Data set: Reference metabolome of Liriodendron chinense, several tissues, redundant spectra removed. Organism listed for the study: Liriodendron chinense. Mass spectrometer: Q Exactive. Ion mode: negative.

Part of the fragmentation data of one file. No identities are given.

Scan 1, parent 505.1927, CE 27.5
59.013 / 100 | 61.987 / 4 | 71.013 / 5 | 89.023 / 4 | 101.023 / 4 | 161.023 / 16 | 176.047 / 10 | 179.034 / 26 | 191.071 / 5 | 194.058 / 30 | 209.081 / 91 | 210.084 / 5

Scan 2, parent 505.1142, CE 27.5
121.028 / 100 | 313.072 / 6 | 417.098 / 11 | 505.114 / 9

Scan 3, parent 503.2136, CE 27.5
59.012 / 100 | 71.012 / 20 | 89.023 / 33 | 101.023 / 12 | 113.023 / 10 | 119.034 / 11 | 161.045 / 4 | 179.055 / 15 | 191.056 / 5

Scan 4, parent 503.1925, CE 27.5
59.012 / 14 | 67.018 / 5 | 71.013 / 9 | 85.028 / 12 | 87.007 / 10 | 89.023 / 6 | 93.033 / 32 | 111.044 / 5 | 147.044 / 6 | 149.045 / 11 | 173.045 / 15 | 179.107 / 9 | 191.055 / 100 | 503.190 / 27

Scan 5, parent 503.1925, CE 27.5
59.012 / 14 | 67.018 / 5 | 71.013 / 9 | 85.028 / 12 | 87.007 / 10 | 89.023 / 6 | 93.033 / 32 | 111.044 / 5 | 147.044 / 6 | 149.045 / 11 | 173.045 / 15 | 179.107 / 9 | 191.055 / 100 | 503.190 / 27

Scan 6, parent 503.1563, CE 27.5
59.013 / 30 | 87.007 / 43 | 89.023 / 25 | 133.028 / 100 | 134.037 / 29 | 135.044 / 88 | 149.045 / 70 | 177.019 / 90 | 178.026 / 65 | 179.034 / 50 | 193.086 / 28 | 214.063 / 25 | 353.139 / 23 | 371.112 / 36

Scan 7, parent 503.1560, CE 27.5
59.012 / 14 | 87.008 / 12 | 89.023 / 12 | 105.033 / 18 | 133.028 / 100 | 134.037 / 16 | 135.044 / 36 | 149.045 / 36 | 177.019 / 79 | 178.026 / 47 | 179.034 / 23 | 193.086 / 15 | 353.139 / 18 | 371.112 / 13

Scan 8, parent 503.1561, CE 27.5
105.034 / 19 | 133.029 / 100 | 134.037 / 20 | 135.044 / 47 | 137.024 / 12 | 149.045 / 12 | 177.019 / 78 | 178.026 / 49 | 179.034 / 30 | 193.087 / 16 | 309.150 / 10 | 327.161 / 16 | 353.139 / 11 | 371.114 / 20

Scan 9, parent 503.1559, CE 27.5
59.013 / 30 | 87.007 / 45 | 89.023 / 29 | 133.028 / 100 | 134.037 / 27 | 135.044 / 94 | 149.045 / 76 | 177.019 / 91 | 178.026 / 66 | 179.034 / 58 | 193.086 / 28 | 214.063 / 30 | 353.139 / 32 | 371.112 / 35

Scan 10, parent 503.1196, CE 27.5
59.013 / 10 | 89.023 / 6 | 129.034 / 8 | 145.029 / 13 | 146.036 / 36 | 147.044 / 100 | 149.045 / 12 | 179.107 / 10 | 266.058 / 10 | 268.074 / 12 | 281.082 / 6 | 283.098 / 24 | 327.087 / 19 | 353.067 / 46

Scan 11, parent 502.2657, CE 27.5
61.987 / 100

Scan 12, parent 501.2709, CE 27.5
59.013 / 100

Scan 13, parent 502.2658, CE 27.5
61.987 / 100

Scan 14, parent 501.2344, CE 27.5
57.033 / 84 | 59.013 / 100 | 71.013 / 5 | 99.044 / 77 | 101.023 / 15 | 125.023 / 24

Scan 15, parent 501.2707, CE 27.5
59.013 / 100 | 115.920 / 4 | 116.927 / 19

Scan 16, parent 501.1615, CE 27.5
59.013 / 39 | 71.013 / 22 | 73.028 / 23 | 83.013 / 5 | 89.023 / 27 | 101.023 / 25 | 113.023 / 7 | 119.034 / 5 | 131.034 / 9 | 149.045 / 100 | 161.045 / 7 | 179.107 / 6 | 191.055 / 8 | 223.097 / 5

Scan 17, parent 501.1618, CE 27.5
59.013 / 30 | 71.013 / 13 | 73.028 / 20 | 83.013 / 4 | 89.023 / 30 | 101.023 / 17 | 131.034 / 8 | 149.045 / 100 | 161.045 / 4

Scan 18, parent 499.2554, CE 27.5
59.013 / 100 | 71.013 / 5 | 101.023 / 5 | 191.055 / 5

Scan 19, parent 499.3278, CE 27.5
59.013 / 100 | 365.268 / 7

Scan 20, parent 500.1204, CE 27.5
249.043 / 83 | 250.046 / 7 | 264.067 / 100 | 265.070 / 8 | 294.078 / 8 | 338.068 / 6 | 500.120 / 5

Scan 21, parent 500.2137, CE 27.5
59.013 / 16 | 71.012 / 14 | 72.992 / 53 | 75.007 / 2 | 85.028 / 5 | 87.008 / 3 | 89.023 / 10 | 98.023 / 15 | 101.023 / 9 | 113.023 / 5 | 119.034 / 5 | 161.044 / 3 | 191.055 / 3 | 500.214 / 100

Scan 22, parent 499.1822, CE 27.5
59.013 / 100 | 71.013 / 19 | 73.028 / 34 | 85.028 / 7 | 99.008 / 9 | 101.023 / 21 | 125.023 / 6 | 148.052 / 74 | 163.076 / 41 | 191.055 / 9 | 233.066 / 11 | 275.077 / 97 | 276.080 / 6 | 293.088 / 18

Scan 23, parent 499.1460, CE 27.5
57.033 / 100 | 59.013 / 92 | 71.013 / 6 | 85.028 / 5 | 93.033 / 5 | 99.044 / 82 | 101.023 / 15 | 125.023 / 35 | 173.045 / 15 | 191.055 / 33

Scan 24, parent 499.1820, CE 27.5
85.028 / 9 | 93.033 / 5 | 173.045 / 7 | 187.076 / 6 | 191.055 / 100 | 192.059 / 4 | 202.063 / 5

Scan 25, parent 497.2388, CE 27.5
59.012 / 100 | 191.056 / 4

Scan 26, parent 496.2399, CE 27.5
61.987 / 100

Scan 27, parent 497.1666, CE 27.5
59.013 / 100 | 61.987 / 16 | 71.013 / 29 | 73.028 / 24 | 85.028 / 16 | 89.023 / 17 | 101.023 / 30 | 113.023 / 33 | 119.034 / 18 | 134.036 / 38 | 135.044 / 10 | 151.039 / 13 | 161.044 / 11 | 191.055 / 24

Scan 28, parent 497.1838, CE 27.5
59.013 / 19 | 61.987 / 4 | 69.033 / 4 | 71.013 / 3 | 73.028 / 7 | 78.958 / 12 | 87.007 / 3 | 113.023 / 4 | 152.995 / 22 | 157.030 / 17 | 163.112 / 11 | 181.123 / 30 | 365.141 / 5 | 497.184 / 100

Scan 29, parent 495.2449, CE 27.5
57.033 / 6 | 59.013 / 76 | 87.044 / 8 | 103.039 / 100

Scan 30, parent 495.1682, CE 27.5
59.013 / 10 | 61.987 / 7 | 69.033 / 2 | 71.013 / 2 | 73.028 / 3 | 87.008 / 2 | 101.023 / 2 | 113.023 / 2 | 157.031 / 12 | 159.080 / 2 | 161.096 / 8 | 179.107 / 19 | 191.055 / 2 | 495.169 / 100

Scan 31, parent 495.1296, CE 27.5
65.002 / 12 | 107.013 / 16 | 108.021 / 9 | 134.036 / 10 | 135.044 / 43 | 151.003 / 47 | 164.010 / 13 | 196.001 / 13 | 199.039 / 25 | 241.050 / 9 | 257.045 / 11 | 285.040 / 100 | 286.047 / 23 | 495.129 / 18

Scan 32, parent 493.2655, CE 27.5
59.012 / 100 | 61.987 / 6 | 71.013 / 5 | 191.055 / 7 | 243.123 / 5 | 345.228 / 5 | 361.225 / 4 | 414.167 / 9 | 458.194 / 4

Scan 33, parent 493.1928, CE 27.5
59.012 / 37 | 71.013 / 27 | 72.992 / 100 | 81.033 / 10 | 85.028 / 8 | 89.023 / 31 | 99.044 / 10 | 101.023 / 22 | 113.023 / 13 | 119.034 / 15 | 493.193 / 24

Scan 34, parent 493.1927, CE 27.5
59.013 / 18 | 71.013 / 14 | 73.028 / 12 | 97.028 / 8 | 101.023 / 13 | 113.023 / 10 | 137.096 / 11 | 155.107 / 100 | 156.110 / 5 | 183.102 / 5 | 199.097 / 62 | 243.123 / 8 | 331.139 / 18 | 493.193 / 16

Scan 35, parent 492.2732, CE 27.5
59.013 / 7 | 78.958 / 30 | 152.995 / 5 | 171.006 / 5 | 195.138 / 16 | 209.118 / 5 | 214.048 / 5 | 277.217 / 13 | 295.228 / 100 | 296.231 / 10 | 492.273 / 40

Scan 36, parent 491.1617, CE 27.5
71.012 / 6 | 73.028 / 5 | 89.023 / 29 | 131.034 / 6 | 149.045 / 100

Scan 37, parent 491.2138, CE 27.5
57.033 / 11 | 59.013 / 47 | 71.013 / 5 | 73.028 / 7 | 97.065 / 11 | 99.044 / 9 | 101.023 / 5 | 165.128 / 13 | 183.139 / 39 | 209.118 / 9 | 227.128 / 100 | 228.132 / 7 | 359.171 / 29 | 491.214 / 20

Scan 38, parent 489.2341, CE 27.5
59.013 / 100 | 71.013 / 35 | 73.028 / 11 | 83.013 / 6 | 85.028 / 17 | 89.023 / 8 | 99.008 / 6 | 101.023 / 19 | 113.023 / 15 | 161.045 / 14 | 315.181 / 22 | 447.223 / 24 | 489.235 / 11

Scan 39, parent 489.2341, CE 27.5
59.012 / 100 | 71.013 / 33 | 73.028 / 9 | 83.013 / 5 | 85.028 / 18 | 89.023 / 7 | 99.008 / 6 | 101.023 / 16 | 113.023 / 14 | 161.045 / 14 | 315.181 / 21 | 447.223 / 21 | 489.236 / 8

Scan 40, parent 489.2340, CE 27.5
59.012 / 100 | 71.012 / 34 | 73.028 / 26 | 85.028 / 14 | 87.008 / 12 | 89.023 / 10 | 101.023 / 14 | 113.023 / 16 | 161.045 / 14 | 315.181 / 20 | 357.191 / 19 | 429.212 / 54 | 430.216 / 8 | 447.218 / 20

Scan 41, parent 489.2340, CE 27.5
59.012 / 100 | 71.013 / 33 | 73.028 / 9 | 85.028 / 16 | 89.023 / 8 | 99.007 / 4 | 101.023 / 17 | 113.023 / 13 | 161.045 / 9 | 315.181 / 22 | 357.263 / 5 | 371.244 / 6 | 447.223 / 26 | 489.229 / 11

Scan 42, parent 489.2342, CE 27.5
59.013 / 100 | 71.013 / 13 | 89.023 / 18 | 101.023 / 6 | 113.023 / 5 | 119.034 / 7 | 179.055 / 6

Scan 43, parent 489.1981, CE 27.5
59.013 / 9 | 73.028 / 15 | 149.045 / 6 | 163.112 / 9 | 181.123 / 100 | 182.126 / 6 | 225.113 / 56 | 357.155 / 35 | 489.197 / 28

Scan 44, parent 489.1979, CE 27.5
59.012 / 5 | 73.028 / 11 | 149.045 / 4 | 163.112 / 7 | 181.123 / 100 | 182.126 / 6 | 225.113 / 58 | 226.116 / 4 | 357.155 / 40 | 489.197 / 33

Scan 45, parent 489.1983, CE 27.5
59.013 / 23 | 73.028 / 10 | 89.023 / 5 | 105.034 / 6 | 133.029 / 43 | 149.045 / 20 | 163.112 / 9 | 177.019 / 32 | 178.026 / 5 | 181.123 / 49 | 225.113 / 100 | 226.115 / 7 | 357.155 / 40 | 489.198 / 29

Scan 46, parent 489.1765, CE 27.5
57.033 / 73 | 59.012 / 100 | 71.012 / 16 | 73.028 / 8 | 85.028 / 8 | 89.023 / 6 | 99.044 / 67 | 101.023 / 21 | 113.023 / 7 | 125.023 / 30 | 135.044 / 4 | 161.044 / 8 | 179.034 / 5 | 357.265 / 9

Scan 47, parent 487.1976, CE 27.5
59.013 / 11 | 172.052 / 25 | 173.045 / 18 | 173.060 / 100 | 185.060 / 11 | 199.076 / 36 | 229.050 / 17 | 243.066 / 27 | 243.139 / 20 | 244.074 / 11 | 269.155 / 31 | 313.145 / 99 | 314.148 / 11 | 487.198 / 10

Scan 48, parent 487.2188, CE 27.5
57.033 / 8 | 59.013 / 31 | 71.013 / 5 | 73.028 / 5 | 163.112 / 11 | 164.047 / 27 | 175.076 / 13 | 179.071 / 24 | 189.092 / 7 | 190.099 / 5 | 205.123 / 100 | 206.126 / 8

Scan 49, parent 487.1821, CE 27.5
59.013 / 5 | 71.013 / 5 | 73.028 / 5 | 89.023 / 18 | 131.034 / 8 | 135.117 / 15 | 149.045 / 94 | 179.107 / 100 | 180.110 / 6 | 223.097 / 31 | 355.140 / 41 | 356.143 / 4 | 487.182 / 31

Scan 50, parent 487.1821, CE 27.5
59.013 / 5 | 71.012 / 4 | 73.028 / 7 | 89.023 / 22 | 131.034 / 7 | 135.117 / 18 | 149.045 / 88 | 179.107 / 100 | 180.111 / 6 | 223.097 / 35 | 355.140 / 50 | 356.144 / 7 | 487.182 / 35

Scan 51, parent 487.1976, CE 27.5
59.013 / 4 | 67.018 / 10 | 71.013 / 5 | 85.028 / 11 | 87.008 / 14 | 93.033 / 67 | 111.044 / 10 | 173.045 / 45 | 173.060 / 9 | 191.055 / 100 | 229.050 / 5 | 269.155 / 7 | 313.145 / 7 | 487.198 / 50

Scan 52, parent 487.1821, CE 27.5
71.012 / 5 | 73.028 / 7 | 89.023 / 24 | 131.034 / 9 | 135.117 / 14 | 149.045 / 100 | 161.096 / 5 | 179.107 / 93 | 180.110 / 6 | 223.097 / 27 | 355.140 / 32 | 487.182 / 53

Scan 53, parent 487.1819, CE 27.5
89.023 / 11 | 135.117 / 15 | 149.045 / 56 | 179.107 / 100 | 180.110 / 6 | 223.097 / 47 | 355.140 / 47 | 356.142 / 5 | 487.182 / 30

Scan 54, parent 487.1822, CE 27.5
59.013 / 12 | 73.028 / 5 | 89.023 / 9 | 131.034 / 4 | 135.117 / 18 | 149.045 / 40 | 179.107 / 100 | 180.110 / 6 | 223.097 / 41 | 355.140 / 41 | 356.145 / 5 | 487.182 / 26

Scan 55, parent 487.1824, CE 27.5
59.012 / 100 | 71.013 / 42 | 73.028 / 23 | 75.007 / 26 | 85.028 / 43 | 87.007 / 10 | 89.023 / 24 | 101.023 / 45 | 106.065 / 11 | 113.023 / 17 | 119.034 / 12 | 124.016 / 14 | 143.034 / 11 | 161.045 / 19

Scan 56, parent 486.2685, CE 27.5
88.039 / 58 | 337.217 / 100 | 338.221 / 13 | 486.269 / 12

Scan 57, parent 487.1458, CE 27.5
59.012 / 36 | 71.013 / 12 | 73.028 / 10 | 89.023 / 29 | 101.023 / 7 | 131.034 / 7 | 149.045 / 100 | 161.044 / 5 | 269.103 / 18 | 311.114 / 5

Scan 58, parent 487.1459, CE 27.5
59.012 / 34 | 71.013 / 10 | 73.028 / 11 | 89.023 / 28 | 101.023 / 6 | 131.034 / 9 | 149.045 / 100 | 161.045 / 7 | 269.103 / 23 | 311.114 / 5

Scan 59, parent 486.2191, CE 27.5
59.013 / 8 | 61.987 / 100

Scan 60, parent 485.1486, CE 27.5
57.033 / 72 | 59.013 / 34 | 73.010 / 7 | 89.005 / 11 | 98.990 / 7 | 117.001 / 10 | 118.980 / 17 | 142.980 / 23 | 160.990 / 13 | 179.001 / 100 | 485.148 / 75
